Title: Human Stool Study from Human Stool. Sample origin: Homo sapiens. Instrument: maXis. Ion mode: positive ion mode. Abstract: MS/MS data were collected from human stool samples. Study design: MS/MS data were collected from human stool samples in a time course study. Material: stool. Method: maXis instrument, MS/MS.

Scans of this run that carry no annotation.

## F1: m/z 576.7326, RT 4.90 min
{112.0825, 40},{138.0987, 49},{164.1150, 34},{242.1639, 50},{255.1738, 88},{268.1821, 64},{310.7094, 79},{323.7181, 69},{327.2223, 36},{336.7240, 31},{337.2297, 40},{355.9066, 33},{356.2446, 30},{364.2447, 56},{366.2464, 47},{371.9259, 31},{372.2608, 32},{379.2523, 65},{379.7528, 33},{392.2630, 33},{392.9353, 34},{400.2805, 100},{401.2690, 58},{401.9395, 33},{428.9654, 43},{429.2968, 31},{434.7922, 31},{438.2957, 65}

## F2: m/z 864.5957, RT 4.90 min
{297.7000, 46},{310.7097, 75},{323.7170, 34},{353.2373, 47},{366.2464, 65},{366.7453, 36},{379.2548, 55},{379.7569, 31},{408.7774, 34},{421.7835, 60},{434.7922, 67},{435.2921, 44},{447.7953, 46},{448.3029, 42},{490.3293, 36},{503.3384, 43},{503.8350, 30},{514.8578, 47},{515.3582, 38},{557.3859, 79},{557.8879, 50},{558.8726, 33},{599.9170, 36},{812.5617, 29},{855.0881, 67},{855.5903, 100},{856.0875, 59},{856.5873, 31}

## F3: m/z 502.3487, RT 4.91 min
{112.0832, 42},{124.0836, 30},{133.0932, 51},{138.1000, 39},{150.1003, 32},{164.1149, 28},{177.1189, 42},{190.1286, 28},{235.1578, 31},{242.1645, 50},{255.1723, 100},{261.1713, 43},{268.1807, 64},{281.1919, 28},{281.8581, 29},{287.1906, 47},{297.8789, 25},{310.7080, 63},{323.7169, 65},{324.2187, 26},{326.2289, 51},{327.2201, 36},{336.7285, 41},{354.9156, 42},{355.9065, 37},{364.2462, 46},{379.2523, 50},{446.3145, 35}

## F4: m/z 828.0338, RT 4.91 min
{155.0756, 4},{266.1642, 5},{308.6976, 3},{377.2421, 4},{377.7414, 4},{403.2483, 6},{422.7743, 3},{432.7773, 4},{445.7834, 3},{458.7890, 5},{459.8008, 3},{462.2877, 4},{501.3172, 5},{501.8407, 3},{512.8352, 6},{513.3442, 6},{514.3380, 3},{518.3480, 3},{555.8698, 4},{556.8467, 3},{716.9596, 3},{768.0188, 4},{780.9623, 4},{810.5389, 6},{811.0501, 5},{811.5427, 4},{820.0241, 4},{828.0323, 100}

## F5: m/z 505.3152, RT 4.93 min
{102.0724, 30},{112.0809, 31},{124.0843, 28},{133.0929, 100},{144.0839, 31},{166.0968, 26},{176.1163, 38},{177.1198, 68},{190.1279, 30},{221.1470, 50},{242.1631, 32},{255.1726, 75},{261.1730, 32},{268.1786, 43},{287.1879, 27},{297.6975, 30},{310.7048, 38},{311.2057, 31},{318.8830, 52},{323.7202, 43},{324.2143, 26},{326.2264, 26},{336.7242, 25},{355.9047, 30},{379.7564, 27},{392.7585, 29},{392.9332, 31},{446.8130, 26}

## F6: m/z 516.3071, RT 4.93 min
{120.0878, 2},{131.0793, 2},{133.0913, 6},{144.0829, 6},{166.0991, 6},{177.1179, 10},{182.0998, 3},{187.1458, 2},{190.1283, 2},{199.1092, 2},{221.1431, 4},{233.0769, 2},{239.0957, 2},{262.1385, 2},{277.1100, 2},{294.1740, 2},{340.2004, 2},{359.8891, 2},{368.2188, 3},{377.2214, 3},{391.2059, 3},{392.2115, 2},{402.2483, 2},{435.2538, 2},{513.2914, 4},{513.7997, 7},{514.2983, 3},{516.3075, 100}

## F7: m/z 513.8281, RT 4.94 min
{102.0738, 22},{120.0857, 21},{133.0924, 100},{139.0482, 20},{144.0832, 33},{145.1135, 18},{166.1001, 20},{177.1187, 53},{178.1234, 18},{203.1267, 21},{207.0659, 27},{222.1485, 19},{229.1623, 19},{233.0800, 23},{270.1949, 18},{277.1084, 22},{284.2089, 22},{294.1704, 24},{303.1638, 19},{313.1035, 20},{331.1892, 19},{349.2034, 25},{368.2211, 21},{368.8905, 20},{376.8945, 23},{391.2088, 31},{392.2198, 24},{470.2690, 20}

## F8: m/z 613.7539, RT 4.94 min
{124.0809, 36},{138.0974, 47},{150.0992, 44},{176.1158, 37},{190.1299, 35},{242.1632, 35},{255.1694, 62},{297.6981, 50},{310.7062, 60},{318.8833, 39},{323.7162, 49},{324.2206, 42},{355.9090, 61},{366.7465, 39},{379.2535, 32},{392.9332, 66},{401.2696, 71},{408.9507, 32},{409.2805, 37},{409.9430, 44},{434.7859, 47},{437.3038, 100},{437.9704, 38},{438.2948, 60},{438.9637, 41},{465.9827, 44},{475.3194, 43},{475.9924, 39}

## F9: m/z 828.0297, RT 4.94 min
{120.0864, 5},{155.0865, 6},{310.7071, 5},{321.6967, 5},{377.7360, 10},{390.2441, 5},{407.2578, 7},{432.7798, 5},{433.2681, 4},{445.7870, 6},{458.7939, 5},{462.2836, 5},{470.8112, 4},{488.8048, 5},{501.8151, 7},{502.3344, 5},{506.8419, 5},{512.8328, 7},{527.3201, 4},{527.8375, 4},{556.8574, 6},{569.2941, 4},{716.4631, 4},{772.4755, 5},{786.0513, 6},{810.5358, 8},{811.5454, 5},{828.0262, 100}

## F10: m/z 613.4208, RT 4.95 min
{138.0982, 46},{164.1141, 42},{176.1160, 47},{242.1630, 59},{255.1711, 69},{261.1708, 39},{268.1808, 39},{287.1891, 48},{297.7005, 48},{310.7093, 82},{323.7162, 64},{324.2189, 59},{346.9006, 40},{355.9063, 64},{364.2461, 80},{366.2458, 58},{379.2500, 67},{392.9283, 70},{401.2701, 100},{401.9415, 38},{408.9515, 51},{429.9546, 45},{437.3028, 71},{438.2956, 59},{447.3035, 55},{465.6542, 47},{475.3133, 37},{475.6505, 57}

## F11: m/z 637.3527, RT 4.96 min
{120.0870, 5},{126.0950, 3},{131.0916, 3},{136.0851, 3},{158.1157, 3},{180.1073, 4},{200.1484, 3},{217.1041, 3},{268.1810, 3},{271.1583, 3},{279.1468, 3},{337.2272, 3},{343.1805, 41},{344.1891, 100},{345.1906, 27},{346.1961, 4},{379.2594, 5},{396.2472, 2},{426.2664, 2},{468.2744, 6},{469.2773, 21},{470.2856, 6},{511.2591, 2},{512.2623, 14},{513.2614, 3},{633.8622, 3},{635.3283, 3},{637.3538, 37}

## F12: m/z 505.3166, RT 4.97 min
{133.0919, 40},{138.0991, 63},{150.0970, 40},{164.1142, 41},{169.1078, 75},{176.1161, 53},{177.1196, 54},{200.1353, 47},{235.1560, 45},{242.1651, 57},{255.1725, 81},{261.1713, 60},{268.1782, 55},{281.1907, 63},{281.6917, 49},{281.8555, 40},{287.1884, 51},{297.6980, 40},{311.2062, 56},{323.7157, 100},{324.2162, 48},{326.2348, 42},{327.2182, 45},{355.2508, 57},{355.9058, 61},{364.2422, 48},{379.2528, 80},{379.7550, 44}

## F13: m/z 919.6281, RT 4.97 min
{150.0990, 36},{297.6979, 35},{310.7087, 41},{366.2462, 52},{379.2582, 34},{379.7557, 36},{421.7845, 63},{422.2869, 31},{435.2896, 34},{447.7986, 30},{464.3125, 44},{477.3211, 45},{490.3243, 54},{503.3320, 78},{506.8372, 30},{527.8646, 39},{558.8772, 43},{559.3700, 30},{562.3699, 32},{570.8913, 64},{588.8894, 29},{612.9156, 29},{613.4324, 37},{641.4343, 29},{868.6105, 28},{910.6211, 71},{911.1169, 100},{911.6172, 50}

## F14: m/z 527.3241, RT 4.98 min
{102.0729, 11},{120.0842, 7},{131.0752, 10},{133.0910, 100},{134.0979, 11},{138.0969, 9},{144.0821, 58},{155.1014, 17},{157.1381, 14},{166.0959, 30},{177.1174, 67},{185.1370, 9},{186.1337, 7},{188.1068, 15},{199.0965, 8},{221.1449, 28},{222.1402, 7},{243.1300, 7},{265.1772, 10},{294.1730, 8},{303.1505, 7},{331.1812, 9},{375.2166, 8},{393.2206, 10},{419.2389, 9},{435.2380, 7},{479.2677, 11},{525.3128, 13}

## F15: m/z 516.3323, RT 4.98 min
{102.0717, 43},{111.0768, 13},{120.0868, 21},{124.0859, 22},{130.0729, 7},{133.0908, 100},{134.0971, 8},{146.0996, 20},{155.1039, 20},{164.1094, 8},{173.0993, 6},{173.1348, 6},{175.1019, 8},{177.1180, 40},{187.1002, 7},{190.0917, 8},{190.1292, 6},{229.1595, 8},{245.1339, 6},{258.1716, 7},{279.1725, 7},{287.1639, 8},{294.1661, 10},{294.2036, 6},{331.1916, 8},{367.2279, 7},{391.2107, 10},{414.7344, 10}

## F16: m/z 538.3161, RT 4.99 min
{120.0859, 4},{133.0910, 9},{138.0975, 6},{144.0828, 6},{164.1138, 4},{177.1188, 4},{200.1465, 10},{242.1618, 6},{255.1675, 8},{268.1788, 5},{297.6969, 5},{310.7054, 8},{313.1679, 4},{323.7133, 8},{327.2180, 5},{335.2332, 5},{336.7216, 5},{363.2507, 7},{364.2411, 9},{366.2416, 6},{372.9135, 4},{379.2470, 12},{391.9348, 7},{392.2598, 6},{401.2654, 7},{535.3068, 5},{535.8127, 4},{538.3156, 100}

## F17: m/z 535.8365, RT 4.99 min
{102.0691, 22},{133.0918, 64},{138.0965, 21},{144.0817, 70},{164.1134, 23},{166.0950, 60},{177.1186, 100},{221.1491, 30},{242.1596, 36},{255.1694, 46},{268.1777, 25},{297.6993, 22},{310.7053, 46},{318.8734, 34},{320.2056, 20},{323.7138, 22},{327.2156, 35},{335.8905, 27},{336.7204, 24},{353.2291, 26},{363.2488, 43},{364.2448, 53},{366.2402, 23},{372.9089, 32},{379.2498, 29},{392.2550, 21},{401.2675, 33},{421.7824, 20}

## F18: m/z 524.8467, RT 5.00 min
{102.0734, 12},{117.0995, 8},{124.0855, 10},{127.1143, 6},{133.0908, 100},{136.0842, 7},{144.0820, 28},{146.1018, 7},{166.0930, 15},{175.1008, 9},{177.1189, 54},{178.1204, 6},{185.1375, 10},{187.0945, 9},{188.1068, 14},{210.1250, 10},{215.1423, 6},{221.1490, 19},{231.1703, 6},{265.1746, 6},{349.1967, 7},{375.2181, 6},{393.2252, 7},{419.2456, 10},{435.2386, 6},{479.2643, 10},{481.2697, 7},{507.2857, 6}

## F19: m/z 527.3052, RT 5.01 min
{102.0671, 14},{120.0820, 11},{124.0815, 17},{133.0860, 93},{144.0776, 66},{155.1001, 14},{157.1322, 16},{166.0884, 29},{177.1122, 100},{178.1131, 11},{182.0806, 9},{185.1250, 11},{213.1680, 10},{221.1373, 41},{229.1534, 9},{280.1672, 10},{283.1814, 11},{303.1323, 10},{309.2037, 13},{331.1698, 10},{348.1680, 9},{369.0840, 9},{419.2281, 13},{435.2103, 9},{439.2128, 11},{524.2922, 11},{525.2856, 30},{527.3076, 9}

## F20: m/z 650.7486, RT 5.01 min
{138.0914, 45},{150.0917, 39},{164.1075, 34},{255.1585, 51},{297.6862, 32},{310.6935, 52},{318.8663, 34},{323.7015, 36},{355.8917, 31},{366.2262, 44},{379.2353, 47},{392.9128, 100},{393.2503, 47},{401.2502, 62},{401.9177, 39},{421.7628, 36},{429.9359, 53},{434.7693, 36},{438.2741, 62},{445.9512, 46},{446.2877, 34},{447.2793, 32},{474.3043, 62},{474.9755, 46},{475.2993, 46},{484.3022, 38},{502.9869, 36},{512.3129, 32}

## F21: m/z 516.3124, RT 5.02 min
{102.0675, 24},{104.0547, 17},{111.0741, 21},{120.0782, 22},{124.0795, 45},{133.0856, 100},{134.0885, 24},{146.0950, 23},{155.0774, 15},{155.0968, 26},{166.0936, 24},{175.1281, 23},{177.1111, 47},{190.1200, 18},{226.1160, 21},{229.1540, 16},{230.1574, 18},{275.1792, 17},{294.1552, 25},{321.1234, 15},{331.1673, 21},{340.1937, 27},{367.8668, 15},{376.2288, 25},{391.1974, 30},{401.2400, 14},{445.2757, 22},{463.2890, 26}

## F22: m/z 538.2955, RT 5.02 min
{120.0806, 12},{124.0767, 10},{133.0872, 16},{144.0766, 11},{150.0923, 16},{177.1113, 10},{200.1383, 24},{209.1288, 11},{242.1508, 16},{255.1572, 23},{268.1677, 15},{287.1743, 15},{310.6919, 12},{311.1950, 11},{323.7029, 20},{327.2051, 18},{336.7076, 11},{355.8912, 11},{363.2367, 29},{364.2274, 22},{366.2286, 13},{379.2372, 10},{379.7355, 10},{391.9185, 13},{392.2452, 11},{392.9147, 11},{401.2494, 13},{538.2967, 100}

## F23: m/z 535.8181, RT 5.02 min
{98.0597, 32},{124.0772, 33},{133.0861, 98},{138.0916, 36},{144.0770, 50},{157.0971, 30},{177.1096, 50},{255.1600, 100},{261.1602, 44},{268.1679, 42},{287.1740, 57},{297.6834, 47},{309.8589, 30},{310.6929, 52},{318.8694, 36},{323.7017, 59},{327.2021, 35},{335.2195, 28},{336.7108, 46},{355.8875, 31},{363.2375, 78},{364.2239, 58},{366.2247, 35},{379.2327, 36},{391.9279, 32},{392.2455, 38},{401.2504, 51},{405.2589, 28}

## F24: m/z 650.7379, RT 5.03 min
{124.0744, 53},{138.0890, 65},{150.0874, 52},{242.1472, 52},{255.1550, 68},{297.6825, 63},{310.6884, 55},{311.1908, 54},{323.6973, 77},{355.8841, 100},{364.2201, 69},{366.2218, 68},{379.2302, 61},{379.7264, 47},{392.9070, 77},{401.2445, 71},{429.9272, 55},{434.7617, 56},{438.2639, 98},{445.9467, 62},{446.2803, 87},{446.9358, 69},{447.2712, 51},{466.9520, 53},{474.2965, 97},{474.9651, 71},{475.2883, 77},{484.2940, 52}

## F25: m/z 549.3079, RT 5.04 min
{102.0689, 13},{120.0793, 12},{124.0790, 13},{131.0689, 15},{133.0847, 100},{144.0736, 56},{155.0970, 10},{166.0875, 40},{168.1014, 7},{175.0969, 7},{177.1084, 85},{188.0985, 14},{199.0948, 11},{199.1190, 10},{221.1348, 30},{222.1382, 10},{243.1154, 7},{265.1563, 14},{287.1422, 9},{317.2152, 7},{331.1707, 9},{393.2019, 9},{399.8978, 9},{404.2307, 8},{413.8978, 11},{419.2183, 8},{435.2115, 8},{525.2792, 9}

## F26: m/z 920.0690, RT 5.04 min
{297.6820, 36},{310.6893, 34},{353.7134, 28},{366.2214, 79},{379.2262, 55},{392.2324, 28},{408.7472, 31},{421.7565, 34},{434.7628, 51},{435.2622, 32},{477.2899, 36},{490.2994, 43},{490.7961, 42},{503.2996, 47},{516.8132, 24},{570.3547, 34},{570.8526, 41},{571.3643, 29},{612.8823, 56},{613.3878, 27},{657.3938, 31},{826.4962, 25},{868.0329, 28},{868.5390, 33},{910.5655, 100},{911.0633, 97},{911.5645, 48},{912.0625, 29}

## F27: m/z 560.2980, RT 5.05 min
{124.0713, 1},{133.0845, 7},{144.0751, 5},{166.0878, 4},{175.1001, 1},{177.1086, 5},{178.1103, 1},{188.0999, 2},{221.1349, 3},{262.1211, 1},{265.1579, 1},{267.1713, 1},{419.2146, 1},{479.2320, 1},{557.2953, 4},{557.7919, 4},{558.2930, 2},{558.7927, 1},{560.3001, 100}

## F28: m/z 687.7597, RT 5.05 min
{124.0768, 48},{150.0885, 53},{164.1030, 38},{255.1527, 57},{261.1542, 47},{297.6802, 50},{298.1834, 35},{310.6877, 64},{323.6981, 35},{355.8846, 37},{364.2205, 43},{392.9085, 65},{401.2426, 59},{421.7560, 66},{429.9270, 44},{434.7597, 40},{438.2665, 51},{475.2853, 55},{475.9547, 45},{482.9729, 70},{483.3005, 72},{483.9649, 37},{484.2945, 48},{511.3172, 100},{511.6516, 63},{511.9844, 54},{512.3112, 78},{598.8688, 37}

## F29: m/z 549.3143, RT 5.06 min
{102.0687, 10},{117.0908, 6},{124.0806, 13},{131.0700, 16},{133.0857, 100},{134.0858, 11},{144.0758, 55},{155.0973, 18},{166.0889, 18},{168.1080, 6},{177.1103, 93},{178.1167, 8},{188.0977, 14},{196.0939, 5},{199.0930, 6},{199.1191, 11},{221.1373, 31},{229.0485, 9},{236.1110, 6},{243.1172, 7},{265.1628, 10},{287.1426, 7},{331.1725, 11},{353.2035, 5},{375.1913, 6},{393.2050, 10},{525.2881, 6}

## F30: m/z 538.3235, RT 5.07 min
{98.0603, 13},{102.0679, 47},{112.0740, 17},{124.0798, 18},{133.0861, 100},{155.0967, 18},{164.1077, 18},{177.1114, 27},{190.1186, 22},{200.1380, 19},{255.1581, 33},{261.1554, 14},{268.1668, 32},{281.1736, 18},{310.6917, 18},{311.1932, 18},{323.6976, 28},{324.2012, 14},{327.2017, 14},{336.7095, 19},{355.8859, 18},{363.2310, 15},{364.2260, 27},{379.2361, 21},{391.9172, 19},{392.2442, 13},{392.9122, 15},{401.2513, 23}

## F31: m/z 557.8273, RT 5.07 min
{89.0596, 8},{102.0693, 11},{122.0625, 11},{124.0804, 24},{133.0857, 100},{134.0911, 13},{136.0765, 9},{144.0760, 70},{146.0954, 10},{166.0882, 29},{168.1090, 12},{175.0941, 8},{177.1109, 71},{185.1627, 9},{188.1042, 9},{199.0888, 10},{199.1787, 10},{200.1297, 12},{210.1105, 9},{221.1380, 22},{222.1364, 12},{262.1276, 11},{305.1555, 9},{344.8615, 9},{410.8736, 10},{419.2274, 9},{435.2164, 14},{535.2865, 14}

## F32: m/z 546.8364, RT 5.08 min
{102.0665, 17},{124.0804, 18},{129.1028, 7},{132.0776, 12},{133.0856, 100},{134.0931, 11},{144.0746, 32},{146.0906, 11},{155.0980, 12},{166.0862, 18},{168.1033, 10},{177.1096, 65},{188.1016, 10},{199.1299, 10},{201.1221, 8},{210.1086, 8},{221.1355, 9},{227.1387, 8},{229.0501, 14},{321.1759, 9},{334.8578, 8},{334.8869, 8},{371.2253, 8},{371.8927, 9},{375.1981, 9},{377.1378, 7},{390.2415, 9},{391.1969, 10}

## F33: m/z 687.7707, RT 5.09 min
{138.0916, 47},{297.6854, 62},{310.6921, 52},{323.7006, 57},{355.8895, 54},{366.2283, 44},{392.2447, 38},{392.9110, 100},{401.2508, 86},{421.7582, 37},{429.9351, 50},{438.2736, 65},{446.9405, 35},{466.9540, 36},{475.2963, 52},{475.9662, 45},{482.9774, 77},{483.3117, 55},{483.9674, 65},{484.2977, 40},{511.3254, 73},{511.6593, 84},{511.9941, 79},{512.3213, 56},{512.6507, 51},{521.3277, 41},{549.3437, 41},{549.6695, 44}

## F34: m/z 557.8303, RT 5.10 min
{102.0678, 50},{103.0694, 4},{111.0723, 6},{115.0763, 5},{120.0795, 5},{124.0808, 33},{131.0697, 6},{133.0862, 100},{134.0893, 6},{142.0963, 4},{144.0754, 4},{146.0943, 23},{155.0983, 20},{166.0889, 5},{168.1061, 3},{175.0930, 6},{177.1121, 52},{178.1150, 9},{180.1049, 6},{199.1251, 4},{199.1786, 3},{215.1398, 4},{221.1366, 8},{229.1547, 4},{265.1630, 5},{373.8706, 4},{382.2164, 3},{419.2199, 4}

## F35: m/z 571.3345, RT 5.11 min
{102.0694, 7},{117.0909, 5},{120.0832, 4},{124.0815, 10},{131.0714, 10},{133.0873, 100},{134.0902, 6},{136.0753, 5},{144.0785, 35},{146.0947, 7},{155.0994, 9},{166.0910, 19},{175.0958, 6},{177.1133, 54},{178.1169, 6},{188.1033, 12},{199.1297, 5},{221.1393, 23},{243.1207, 6},{265.1638, 5},{287.1478, 4},{331.1703, 8},{391.1954, 4},{419.2278, 5},{435.2222, 4},{479.2466, 3},{567.3033, 4},{569.3176, 7}

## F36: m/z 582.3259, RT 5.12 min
{133.0868, 9},{134.0915, 1},{144.0784, 6},{166.0910, 5},{177.1133, 6},{178.1175, 1},{188.1058, 1},{210.1153, 1},{221.1391, 2},{265.1651, 1},{287.1501, 1},{310.6988, 1},{375.1954, 1},{379.2330, 1},{391.1956, 1},{407.9263, 1},{463.2507, 1},{481.2704, 1},{525.2875, 1},{579.3187, 3},{579.8160, 5},{580.3207, 2},{582.3257, 100}

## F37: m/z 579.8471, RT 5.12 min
{133.0866, 100},{134.0903, 17},{144.0783, 58},{157.1024, 13},{166.0904, 56},{177.1126, 74},{188.1028, 29},{221.1376, 33},{242.1510, 16},{255.1605, 14},{310.6984, 14},{311.1971, 12},{324.2045, 12},{327.2108, 10},{364.8948, 13},{400.2599, 14},{401.2605, 12},{428.9424, 14},{429.2726, 12},{429.9362, 13},{463.2537, 10}

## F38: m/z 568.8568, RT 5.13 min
{102.0688, 12},{124.0814, 6},{131.0738, 6},{133.0871, 100},{134.0899, 7},{144.0771, 42},{146.0939, 4},{155.0985, 5},{166.0909, 20},{175.0954, 7},{177.1124, 56},{178.1172, 4},{188.1020, 7},{199.1267, 8},{210.1143, 6},{221.1405, 18},{243.1203, 6},{265.1661, 5},{283.1747, 6},{309.1946, 5},{331.1689, 6},{375.2037, 5},{391.1971, 15},{419.2369, 6},{435.2177, 4},{507.2798, 5},{523.2701, 6},{567.2988, 8}

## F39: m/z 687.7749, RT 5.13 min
{138.0912, 36},{150.0925, 44},{164.1073, 38},{190.1243, 39},{297.6873, 39},{310.6939, 50},{346.8852, 40},{355.8957, 77},{366.2285, 50},{392.2448, 42},{392.9156, 98},{393.2480, 40},{401.2513, 86},{429.9382, 70},{434.7720, 47},{438.2765, 80},{447.2820, 41},{475.2967, 62},{482.9780, 69},{483.3128, 61},{484.3036, 56},{511.3328, 56},{511.6642, 100},{511.9972, 61},{512.3263, 69},{512.6533, 63},{521.3280, 42},{521.6644, 38}

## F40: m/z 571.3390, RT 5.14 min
{102.0701, 13},{111.0757, 6},{124.0819, 8},{131.0736, 7},{133.0882, 100},{134.0898, 8},{144.0797, 49},{146.0920, 7},{155.1004, 22},{166.0922, 27},{175.0982, 10},{177.1140, 86},{178.1177, 13},{188.1048, 17},{199.0988, 7},{200.1370, 9},{210.1195, 9},{221.1402, 25},{255.1715, 8},{265.1682, 9},{283.1801, 7},{287.1524, 12},{309.1963, 8},{331.1771, 11},{419.2206, 9},{463.2532, 10},{479.2534, 7},{569.3225, 7}

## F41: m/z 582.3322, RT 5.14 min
{102.0696, 5},{124.0847, 2},{131.0728, 2},{133.0885, 17},{144.0786, 8},{146.0966, 2},{155.0999, 3},{164.1047, 2},{166.0919, 5},{175.1030, 2},{177.1137, 12},{178.1153, 2},{188.1073, 2},{226.1108, 2},{242.1588, 2},{265.1675, 2},{319.1867, 2},{347.1677, 2},{371.8961, 2},{391.2101, 2},{400.2592, 2},{401.2507, 2},{408.9160, 2},{567.3104, 2},{579.3220, 2},{579.8250, 4},{580.3200, 3},{582.3294, 100}

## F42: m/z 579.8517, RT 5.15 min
{98.0616, 8},{102.0713, 25},{112.0781, 9},{124.0822, 20},{133.0886, 100},{144.0796, 33},{146.0933, 16},{155.1011, 31},{166.0921, 18},{177.1145, 58},{178.1160, 8},{182.1092, 8},{188.1026, 11},{197.1324, 8},{221.1433, 17},{233.0758, 10},{255.1585, 9},{261.1604, 8},{277.0944, 8},{318.8755, 9},{347.2193, 7},{372.8907, 11},{379.2437, 9},{379.7428, 15},{400.2629, 8},{401.2563, 12},{401.9226, 10},{428.9468, 9}

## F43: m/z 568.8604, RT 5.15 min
{102.0705, 7},{122.0714, 5},{124.0833, 13},{131.0703, 6},{133.0878, 100},{134.0904, 6},{144.0797, 35},{146.0956, 9},{155.1015, 11},{159.0979, 9},{166.0907, 10},{177.1139, 58},{187.0923, 6},{188.1066, 10},{210.1213, 5},{221.1374, 13},{227.1581, 5},{243.1218, 6},{255.1595, 7},{272.1817, 12},{300.1750, 7},{305.1604, 6},{321.2167, 5},{371.2367, 6},{438.2776, 5},{447.7707, 6},{479.2486, 6},{551.3251, 5}

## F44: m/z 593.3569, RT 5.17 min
{102.0695, 9},{124.0837, 7},{131.0724, 6},{133.0892, 100},{134.0922, 14},{144.0802, 58},{146.0967, 4},{155.1017, 16},{166.0934, 35},{175.0981, 11},{177.1157, 96},{178.1187, 8},{188.1067, 13},{199.1287, 5},{210.1186, 6},{221.1421, 21},{265.1714, 8},{287.1549, 7},{375.2050, 5},{391.1985, 4},{393.2215, 5},{419.2283, 5},{435.2266, 7},{479.2535, 4},{523.2839, 4},{551.3187, 4},{567.3084, 4}

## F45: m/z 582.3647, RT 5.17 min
{102.0701, 42},{111.0759, 3},{113.0637, 2},{117.0952, 3},{120.0825, 2},{124.0836, 19},{131.0747, 10},{133.0887, 100},{134.0911, 7},{146.0977, 13},{155.1015, 19},{164.1069, 3},{168.1089, 4},{175.1008, 5},{177.1153, 37},{178.1179, 6},{188.1074, 2},{199.1278, 3},{221.1429, 6},{379.2484, 2}

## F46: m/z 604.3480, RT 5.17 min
{133.0895, 7},{144.0798, 6},{166.0925, 3},{175.0982, 1},{177.1161, 6},{188.1064, 3},{199.0974, 1},{210.1219, 1},{221.1403, 2},{232.1311, 1},{265.1702, 1},{305.1637, 1},{479.2595, 1},{567.3007, 1},{582.3292, 1},{601.3397, 3},{601.8391, 4},{602.3411, 2},{604.3488, 100}

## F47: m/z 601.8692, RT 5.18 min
{102.0695, 10},{124.0812, 6},{133.0891, 100},{134.0925, 10},{135.1027, 8},{144.0795, 67},{146.0948, 5},{155.1008, 11},{166.0928, 48},{177.1160, 93},{178.1192, 8},{188.1062, 23},{199.1283, 7},{210.1194, 10},{218.1051, 6},{221.1417, 26},{229.1527, 5},{232.1283, 6},{233.0766, 5},{243.1227, 9},{245.1161, 5},{265.1685, 13},{277.1020, 6},{435.2359, 8},{481.2668, 6},{567.3176, 7},{569.3280, 7}

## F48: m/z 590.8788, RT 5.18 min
{102.0706, 15},{111.0740, 4},{117.0937, 5},{124.0831, 10},{131.0737, 6},{133.0892, 100},{134.0941, 6},{144.0801, 38},{146.0969, 10},{155.1015, 18},{166.0930, 21},{168.1103, 3},{175.1010, 6},{177.1154, 63},{178.1184, 4},{188.1063, 10},{199.1003, 3},{199.1297, 4},{210.1209, 4},{221.1434, 15},{265.1676, 5},{287.1510, 3},{305.1623, 3},{331.1758, 5},{375.2052, 6},{435.2246, 3},{479.2555, 5},{569.3239, 4}

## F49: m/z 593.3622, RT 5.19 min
{102.0704, 16},{117.0947, 4},{122.0652, 5},{124.0847, 7},{131.0730, 6},{133.0901, 100},{134.0933, 10},{144.0808, 55},{146.0999, 5},{155.1039, 13},{166.0949, 34},{168.1114, 5},{175.1023, 7},{177.1173, 65},{178.1207, 4},{188.1090, 7},{210.1222, 7},{221.1430, 17},{222.1480, 5},{287.1560, 4},{331.1789, 5},{349.1921, 5},{375.2096, 5},{393.2105, 6},{435.2352, 5},{479.2675, 5},{481.2651, 5},{567.3109, 7}

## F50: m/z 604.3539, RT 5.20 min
{102.0732, 1},{120.0814, 1},{122.0675, 1},{124.0849, 2},{133.0900, 13},{134.0933, 2},{136.0809, 2},{144.0812, 5},{146.0988, 1},{155.1042, 1},{166.0966, 4},{175.0998, 1},{177.1171, 9},{178.1238, 1},{188.1069, 4},{189.1613, 1},{210.1218, 1},{221.1419, 3},{240.1183, 1},{249.1631, 1},{265.1717, 1},{331.1886, 1},{569.3276, 1},{595.3549, 1},{601.3449, 3},{601.8487, 3},{602.3427, 1},{604.3537, 100}

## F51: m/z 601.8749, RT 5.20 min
{102.0708, 20},{111.0777, 5},{122.0666, 6},{124.0855, 13},{131.0713, 9},{133.0897, 100},{134.0940, 8},{144.0816, 40},{146.0970, 14},{155.1028, 13},{159.1043, 5},{166.0949, 31},{177.1160, 67},{178.1215, 10},{187.1481, 5},{188.0775, 5},{188.1077, 18},{210.1232, 6},{218.0954, 5},{221.1471, 19},{245.1210, 7},{254.1537, 5},{265.1674, 9},{277.0975, 7},{309.2001, 7},{331.1785, 5},{435.2256, 7}
